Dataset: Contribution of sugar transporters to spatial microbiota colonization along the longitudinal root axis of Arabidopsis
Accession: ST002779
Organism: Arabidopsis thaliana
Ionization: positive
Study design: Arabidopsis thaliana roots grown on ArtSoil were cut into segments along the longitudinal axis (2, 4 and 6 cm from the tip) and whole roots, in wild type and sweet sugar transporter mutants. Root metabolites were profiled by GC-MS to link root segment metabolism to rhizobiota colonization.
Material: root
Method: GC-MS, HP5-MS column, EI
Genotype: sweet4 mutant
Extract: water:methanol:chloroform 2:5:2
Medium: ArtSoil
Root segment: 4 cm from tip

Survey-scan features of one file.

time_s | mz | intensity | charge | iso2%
1297 | 243.0 | 2.6e3 | - | -
1297 | 169.0 | 2.5e3 | - | -
1297 | 306.1 | 2.1e3 | - | -
1297 | 157.0 | 2.0e3 | - | -
1298 | 129.0 | 9.9e3 | - | -
1298 | 218.1 | 8.0e3 | - | -
1298 | 318.1 | 6.8e3 | - | -
1298 | 103.0 | 6.2e3 | - | -
1298 | 289.1 | 5.7e3 | 1 | 28
1298 | 305.1 | 4.9e3 | - | -
1298 | 319.1 | 3.6e3 | - | -
1298 | 230.1 | 3.4e3 | - | -
1298 | 293.1 | 2.8e3 | - | -
1298 | 143.0 | 2.4e3 | - | -
1298 | 231.0 | 2.3e3 | - | -
1298 | 271.0 | 2.1e3 | 1 | -
1298 | 320.1 | 2.0e3 | 1 | 16
1298 | 344.0 | 1.7e3 | - | -
1298 | 433.2 | 4.9e3 | 1 | 29
1298 | 219.1 | 3.3e3 | - | -
1298 | 233.1 | 2.0e3 | - | -
1310 | 295.0 | 2.1e3 | - | -
1317 | 157.0 | 3.6e3 | - | -
1317 | 235.1 | 3.0e3 | - | -
1317 | 294.1 | 2.7e3 | - | -
1317 | 143.0 | 2.4e3 | - | -
1317 | 101.0 | 2.2e3 | - | -
1317 | 271.1 | 1.4e4 | 1 | 12
1317 | 169.1 | 1.4e4 | 1 | 12
1317 | 129.0 | 1.4e4 | - | -
1317 | 103.0 | 1.3e4 | 1 | -
1317 | 243.1 | 1.2e4 | 1 | 29
1317 | 117.0 | 5.7e3 | - | -
1317 | 319.1 | 5.3e3 | - | -
1317 | 232.0 | 4.3e3 | - | -
1317 | 189.0 | 4.0e3 | - | -
1317 | 229.1 | 3.8e3 | - | -
1317 | 231.1 | 3.5e3 | - | -
1317 | 130.1 | 2.8e3 | - | -
1317 | 155.0 | 2.7e3 | - | -
1317 | 236.1 | 2.3e3 | - | -
1317 | 134.0 | 2.2e3 | - | -
1317 | 333.1 | 2.2e3 | 1 | 22
1317 | 259.0 | 1.9e3 | - | -
1317 | 450.2 | 8.7e3 | 1 | 25
1317 | 331.1 | 5.9e3 | - | -
1317 | 309.1 | 5.7e3 | 1 | 17
1317 | 293.1 | 3.1e3 | - | -
1317 | 203.0 | 2.8e3 | - | -
1317 | 89.0 | 2.3e3 | - | -
1317 | 161.0 | 2.3e3 | - | -
1317 | 257.0 | 2.0e3 | - | -
1319 | 116.0 | 2.2e3 | - | -
1319 | 97.0 | 3.5e3 | - | -
1319 | 332.0 | 2.2e3 | - | -
1319 | 192.0 | 7.1e3 | - | -
1319 | 305.1 | 6.6e3 | - | -
1319 | 318.1 | 6.0e3 | - | -
1319 | 231.1 | 3.3e3 | - | -
1319 | 320.1 | 2.4e3 | - | -
1319 | 291.1 | 1.9e3 | - | -
1320 | 230.1 | 7.0e3 | - | -
1320 | 433.2 | 6.0e3 | 1 | 26
1320 | 319.1 | 5.1e3 | - | -
1320 | 293.1 | 3.5e3 | 1 | -
1320 | 306.1 | 2.8e3 | - | -
1320 | 345.1 | 1.7e3 | - | -
1328 | 156.0 | 1.9e3 | - | -
1329 | 354.1 | 7.6e3 | - | -
1329 | 271.0 | 2.0e3 | - | -
1329 | 285.0 | 1.9e3 | - | -
1329 | 205.0 | 6.6e3 | - | -
1329 | 339.0 | 6.2e3 | - | -
1329 | 266.0 | 3.4e3 | - | -
1329 | 450.2 | 1.9e3 | - | -
1329 | 327.0 | 1.2e4 | - | -
1329 | 401.0 | 1.2e4 | - | -
1329 | 505.1 | 1.2e4 | 1 | 16
1329 | 265.0 | 8.7e3 | - | -
1329 | 325.0 | 7.5e3 | - | -
1329 | 279.1 | 7.2e3 | - | -
1329 | 327.9 | 5.3e3 | - | -
1329 | 399.0 | 5.3e3 | 1 | -
1329 | 145.0 | 4.7e3 | - | -
1329 | 403.0 | 3.9e3 | 1 | -
1329 | 206.1 | 3.8e3 | - | -
1329 | 460.9 | 3.7e3 | 1 | -
1329 | 489.1 | 3.6e3 | - | -
1329 | 219.0 | 3.6e3 | - | -
1329 | 280.1 | 3.6e3 | - | -
1329 | 353.1 | 2.9e3 | - | -
1329 | 235.0 | 2.9e3 | - | -
1329 | 326.0 | 2.8e3 | - | -
1329 | 413.0 | 2.8e3 | - | -
1329 | 163.0 | 2.8e3 | - | -
1329 | 340.0 | 2.4e3 | - | -
1329 | 250.9 | 2.4e3 | - | -
1329 | 535.0 | 2.1e3 | 1 | -
1329 | 487.1 | 2.0e3 | 1 | -
1329 | 476.0 | 2.0e3 | - | -
1329 | 490.1 | 1.9e3 | - | -
1329 | 443.1 | 1.9e3 | - | -
1329 | 415.0 | 1.3e4 | 1 | 29
1329 | 402.0 | 5.4e3 | - | -
1329 | 577.2 | 3.8e3 | 1 | -
1329 | 475.0 | 3.6e3 | - | -
1329 | 359.0 | 3.6e3 | 1 | -
1329 | 459.0 | 2.3e3 | 1 | -
1329 | 384.9 | 2.2e3 | 1 | -
1329 | 477.0 | 1.7e3 | 1 | -
1331 | 125.0 | 2.0e3 | - | -
1331 | 361.2 | 5.8e3 | 1 | -
1331 | 169.0 | 4.6e3 | - | -
1331 | 315.1 | 4.5e3 | 1 | 24
1331 | 230.1 | 2.4e3 | - | -
1331 | 243.1 | 2.2e3 | - | -
1339 | 467.4 | 2.1e3 | - | -
1345 | 378.2 | 1.8e3 | 1 | 21
1352 | 455.4 | 2.0e3 | 1 | -
1360 | 236.0 | 1.7e3 | - | -
1361 | 119.0 | 6.6e3 | - | -
1361 | 134.0 | 4.6e3 | - | -
1365 | 271.1 | 2.8e3 | 1 | -
1365 | 264.0 | 3.8e3 | - | -
1365 | 361.2 | 8.3e3 | 1 | 19
1365 | 243.1 | 3.4e3 | - | -
1365 | 169.0 | 3.3e3 | - | -
1372 | 265.0 | 6.0e3 | - | -
1372 | 417.0 | 3.0e3 | 1 | 22
1372 | 206.1 | 2.8e3 | - | -
1372 | 280.1 | 2.5e3 | - | -
1373 | 267.0 | 1.1e4 | - | -
1373 | 279.0 | 4.7e3 | - | -
1373 | 268.0 | 4.1e3 | - | -
1373 | 339.0 | 3.7e3 | - | -
1373 | 416.0 | 3.6e3 | - | -
1373 | 145.0 | 3.1e3 | - | -
1373 | 353.1 | 2.1e3 | - | -
1373 | 359.0 | 1.9e3 | 1 | -
1373 | 431.1 | 1.7e4 | 1 | 14
1373 | 369.1 | 1.4e4 | 1 | 26
1373 | 327.0 | 9.4e3 | 1 | -
1373 | 415.0 | 7.6e3 | - | -
1373 | 505.2 | 7.5e3 | 1 | 15
1373 | 401.0 | 7.1e3 | 1 | -
1373 | 343.0 | 6.5e3 | 1 | 16
1373 | 325.0 | 5.1e3 | 1 | -
1373 | 205.0 | 4.5e3 | - | -
1373 | 399.0 | 4.0e3 | 1 | -
1373 | 475.0 | 2.5e3 | - | -
1373 | 460.9 | 2.4e3 | 1 | -
1373 | 489.1 | 2.1e3 | - | -
1373 | 266.0 | 1.9e3 | - | -
1373 | 577.2 | 1.7e3 | - | -
1373 | 403.0 | 3.0e3 | - | -
1373 | 340.0 | 1.8e3 | - | -
1373 | 413.0 | 2.0e3 | - | -
1383 | 487.2 | 4.5e3 | 1 | -
1383 | 156.0 | 2.3e3 | - | -
1383 | 323.0 | 2.0e3 | 1 | -
1384 | 299.0 | 3.1e3 | 1 | -
1392 | 297.1 | 8.6e3 | 1 | -
1393 | 232.1 | 4.9e3 | - | -
1393 | 231.0 | 1.8e3 | - | -
1399 | 109.1 | 4.9e3 | - | -
1399 | 160.1 | 3.2e3 | - | -
1399 | 137.0 | 2.0e3 | - | -
1399 | 367.3 | 6.7e3 | 1 | 11
1399 | 121.1 | 6.4e3 | - | -
1399 | 145.1 | 6.0e3 | - | -
1399 | 107.1 | 5.2e3 | - | -
1399 | 105.0 | 4.8e3 | - | -
1399 | 159.1 | 4.7e3 | - | -
1399 | 342.2 | 4.6e3 | - | -
1399 | 173.1 | 2.6e3 | - | -
1399 | 215.1 | 2.4e3 | - | -
1399 | 146.1 | 2.3e3 | - | -
1399 | 106.0 | 2.3e3 | - | -
1399 | 155.1 | 2.2e3 | - | -
1399 | 289.2 | 1.8e3 | - | -
1399 | 229.1 | 1.7e3 | - | -
1399 | 382.4 | 1.5e4 | 1 | 10
1399 | 95.1 | 6.8e3 | - | -
1399 | 119.0 | 6.5e3 | - | -
1399 | 255.1 | 5.9e3 | 1 | -
1399 | 97.0 | 5.2e3 | - | -
1399 | 143.0 | 4.0e3 | - | -
1399 | 93.0 | 3.6e3 | - | -
1399 | 123.1 | 3.0e3 | - | -
1399 | 213.1 | 2.8e3 | - | -
1399 | 203.1 | 2.5e3 | - | -
1399 | 175.1 | 2.4e3 | - | -
1399 | 158.0 | 1.9e3 | - | -
1399 | 201.1 | 1.7e3 | - | -
1400 | 343.3 | 1.5e4 | 1 | 9
1400 | 472.4 | 7.2e3 | 1 | 11
1400 | 81.1 | 6.2e3 | - | -
1400 | 161.1 | 4.6e3 | - | -
1400 | 261.2 | 3.7e3 | 1 | 17
1400 | 120.0 | 3.2e3 | - | -
1400 | 111.1 | 3.1e3 | - | -
1400 | 233.1 | 2.2e3 | - | -
1400 | 169.0 | 2.0e3 | - | -
1400 | 163.0 | 4.3e3 | - | -
1400 | 130.0 | 3.8e3 | - | -
1400 | 189.1 | 2.8e3 | - | -
1400 | 457.4 | 2.5e3 | 1 | 19
1400 | 259.1 | 2.0e3 | - | -
1400 | 258.1 | 3.7e3 | - | -
1400 | 232.1 | 3.9e3 | - | -
1400 | 257.1 | 4.9e3 | - | -
1400 | 361.1 | 2.6e3 | - | -
1400 | 243.1 | 2.0e3 | - | -
1401 | 165.1 | 1.9e3 | - | -
1404 | 239.1 | 2.5e3 | - | -
1408 | 156.0 | 1.8e3 | - | -
1411 | 139.1 | 7.2e3 | - | -
1411 | 155.0 | 3.3e3 | - | -
1411 | 187.1 | 2.5e3 | - | -
1411 | 70.0 | 2.3e3 | - | -
1411 | 295.1 | 2.0e3 | - | -
1411 | 69.0 | 1.6e4 | - | -
1411 | 81.1 | 1.3e4 | - | -
1411 | 105.0 | 8.3e3 | - | -
1411 | 161.1 | 6.6e3 | - | -
1411 | 91.0 | 6.5e3 | - | -
1411 | 343.1 | 5.0e3 | - | -
1411 | 173.1 | 4.6e3 | - | -
1411 | 239.1 | 3.2e3 | - | -
1411 | 146.1 | 3.2e3 | - | -
1411 | 160.1 | 3.1e3 | - | -
1411 | 171.1 | 3.0e3 | - | -
1411 | 201.1 | 2.7e3 | - | -
1411 | 229.1 | 2.7e3 | - | -
1411 | 106.0 | 2.3e3 | - | -
1411 | 108.0 | 2.1e3 | - | -
1411 | 151.0 | 2.0e3 | - | -
1411 | 181.0 | 1.8e3 | - | -
1411 | 183.0 | 1.8e3 | - | -
1411 | 330.1 | 1.7e3 | - | -
1411 | 141.0 | 1.7e3 | - | -
1411 | 159.1 | 1.2e4 | - | -
1411 | 119.0 | 1.1e4 | - | -
1411 | 145.1 | 1.0e4 | - | -
1411 | 107.1 | 9.2e3 | - | -
1411 | 97.1 | 9.1e3 | - | -
1411 | 213.1 | 7.9e3 | - | -
1411 | 351.3 | 7.9e3 | 1 | 25
1411 | 379.3 | 7.4e3 | 1 | 9
1411 | 121.1 | 6.9e3 | - | -
1411 | 93.1 | 6.7e3 | - | -
1411 | 109.1 | 6.4e3 | - | -
1411 | 215.2 | 6.1e3 | - | -
1411 | 143.1 | 5.9e3 | - | -
1411 | 67.0 | 5.8e3 | - | -
1411 | 130.0 | 5.5e3 | - | -
1411 | 254.1 | 5.2e3 | - | -
1411 | 157.1 | 5.1e3 | - | -
1411 | 354.3 | 4.5e3 | - | -
1411 | 123.1 | 4.4e3 | - | -
1411 | 120.0 | 4.3e3 | - | -
1411 | 271.2 | 3.9e3 | - | -
1411 | 158.1 | 3.8e3 | - | -
1411 | 199.1 | 3.8e3 | - | -
1411 | 372.2 | 3.5e3 | 1 | 15
1411 | 137.1 | 3.5e3 | - | -
1411 | 132.0 | 3.4e3 | - | -
1411 | 175.1 | 3.3e3 | - | -
1411 | 189.1 | 3.3e3 | - | -
1411 | 469.4 | 3.2e3 | 1 | 16
1411 | 169.0 | 3.2e3 | - | -
1411 | 82.1 | 3.2e3 | - | -
1411 | 185.1 | 2.9e3 | - | -
1411 | 241.1 | 2.8e3 | - | -
1411 | 240.1 | 2.2e3 | - | -
1411 | 144.1 | 2.1e3 | - | -
1411 | 110.0 | 2.0e3 | - | -
1411 | 284.1 | 1.8e3 | - | -
1411 | 273.2 | 1.8e3 | 1 | 27
1411 | 212.1 | 1.8e3 | - | -
1411 | 196.0 | 1.8e3 | - | -
1411 | 162.0 | 1.7e3 | - | -
1411 | 225.0 | 1.7e3 | - | -
1411 | 98.0 | 1.7e3 | - | -
1411 | 95.1 | 8.5e3 | - | -
1411 | 355.3 | 8.3e3 | 1 | 16
1411 | 211.1 | 3.6e3 | - | -
1411 | 197.1 | 3.3e3 | - | -
1411 | 344.2 | 3.0e3 | - | -
1411 | 227.1 | 2.9e3 | - | -
1411 | 228.1 | 2.6e3 | - | -
1411 | 94.0 | 2.1e3 | - | -
1412 | 243.1 | 3.4e3 | 1 | -
1412 | 214.1 | 2.5e3 | - | -
1412 | 309.2 | 1.9e3 | - | -
1420 | 189.0 | 2.8e3 | - | -
1420 | 233.1 | 2.6e3 | - | -
1420 | 319.1 | 2.6e3 | - | -
1420 | 203.0 | 2.0e3 | - | -
1420 | 321.1 | 1.4e4 | 1 | 17
1420 | 232.1 | 8.9e3 | - | -
1420 | 103.0 | 7.1e3 | - | -
1420 | 169.0 | 6.1e3 | 1 | -
1420 | 243.1 | 5.6e3 | - | -
1420 | 271.1 | 5.0e3 | - | -
1420 | 204.1 | 4.9e3 | - | -
1420 | 320.1 | 3.8e3 | - | -
1420 | 306.1 | 2.8e3 | 1 | 19
1420 | 262.1 | 2.5e3 | - | -
1420 | 157.0 | 2.3e3 | - | -
1420 | 143.0 | 2.2e3 | - | -
1420 | 332.0 | 2.1e3 | - | -
1420 | 158.0 | 1.8e3 | - | -
1421 | 450.2 | 1.4e4 | 1 | 23
1421 | 361.2 | 1.4e4 | 1 | 19
1421 | 129.0 | 8.6e3 | - | -
1421 | 218.1 | 8.5e3 | - | -
1421 | 305.1 | 3.4e3 | - | -
1421 | 245.0 | 2.9e3 | - | -
1421 | 229.0 | 1.9e3 | - | -
1421 | 231.0 | 2.4e3 | - | -
1421 | 346.1 | 2.2e3 | - | -
1421 | 244.1 | 1.9e3 | - | -
1421 | 205.1 | 4.6e3 | - | -
1421 | 219.1 | 4.5e3 | - | -
1422 | 267.0 | 8.8e3 | - | -
1422 | 343.0 | 4.6e3 | - | -
1422 | 432.1 | 3.2e3 | - | -
1422 | 417.0 | 2.0e3 | - | -
1422 | 280.1 | 1.7e3 | - | -
1422 | 504.1 | 7.1e3 | - | -
1422 | 415.0 | 5.4e3 | - | -
1422 | 279.0 | 3.2e3 | - | -
1422 | 206.0 | 2.2e3 | - | -
1422 | 399.0 | 2.0e3 | - | -
1422 | 433.1 | 1.7e3 | - | -
1422 | 341.0 | 1.5e4 | 1 | -
1422 | 503.1 | 1.3e4 | - | -
1422 | 369.1 | 9.8e3 | 1 | 28
1422 | 401.0 | 5.7e3 | 1 | -
1422 | 267.9 | 2.9e3 | - | -
1422 | 403.0 | 2.8e3 | 1 | -
1422 | 339.0 | 2.8e3 | - | -
1422 | 416.0 | 2.5e3 | - | -
1422 | 145.0 | 2.4e3 | - | -
1422 | 475.0 | 1.8e3 | - | -
1423 | 431.1 | 1.1e4 | - | -
1423 | 505.1 | 4.9e3 | 1 | -
1423 | 325.0 | 3.5e3 | - | -
1423 | 489.1 | 1.8e3 | 1 | -
1435 | 223.0 | 1.7e3 | - | -
1435 | 151.1 | 7.9e3 | 1 | -
1435 | 274.2 | 7.5e3 | - | -
1435 | 221.1 | 6.9e3 | - | -
1435 | 368.3 | 6.7e3 | 1 | -
1435 | 136.1 | 6.7e3 | - | -
1435 | 94.1 | 6.5e3 | - | -
1435 | 288.3 | 5.8e3 | - | -
1435 | 234.2 | 5.3e3 | - | -
1435 | 200.1 | 5.1e3 | - | -
1435 | 196.1 | 5.0e3 | - | -
1435 | 139.1 | 4.7e3 | - | -
1435 | 367.3 | 4.6e3 | - | -
1435 | 183.1 | 4.4e3 | - | -
1435 | 84.1 | 3.0e3 | - | -
1435 | 188.1 | 2.9e3 | - | -
1435 | 68.0 | 2.8e3 | - | -
1435 | 315.2 | 2.7e3 | - | -
1435 | 198.1 | 2.7e3 | - | -
1435 | 104.0 | 2.6e3 | - | -
1435 | 250.1 | 2.4e3 | - | -
1435 | 230.1 | 2.4e3 | - | -
1435 | 284.1 | 2.3e3 | - | -
1435 | 370.3 | 2.1e3 | - | -
1435 | 297.1 | 2.1e3 | 1 | -
1435 | 222.1 | 2.0e3 | - | -
1435 | 285.1 | 2.0e3 | - | -
1435 | 154.0 | 1.9e3 | - | -
1435 | 291.1 | 1.9e3 | - | -
1435 | 220.1 | 1.7e3 | - | -
1435 | 97.1 | 1.7e4 | 1 | -
1435 | 83.1 | 1.6e4 | - | -
1435 | 177.1 | 1.6e4 | 1 | -
1435 | 146.1 | 1.5e4 | - | -
1435 | 215.2 | 1.5e4 | - | -
1435 | 155.1 | 1.5e4 | - | -
1435 | 175.1 | 1.5e4 | - | -
1435 | 67.1 | 1.4e4 | - | -
1435 | 117.1 | 1.4e4 | - | -
1435 | 157.1 | 1.3e4 | - | -
1435 | 201.1 | 1.3e4 | 1 | -
1435 | 189.1 | 1.3e4 | - | -
1435 | 199.1 | 1.2e4 | - | -
1435 | 134.1 | 1.2e4 | - | -
1435 | 137.1 | 1.1e4 | - | -
1435 | 132.1 | 1.0e4 | - | -
1435 | 108.1 | 9.8e3 | - | -
1435 | 125.1 | 9.8e3 | - | -
1435 | 106.1 | 9.6e3 | - | -
1435 | 99.1 | 9.3e3 | 1 | -
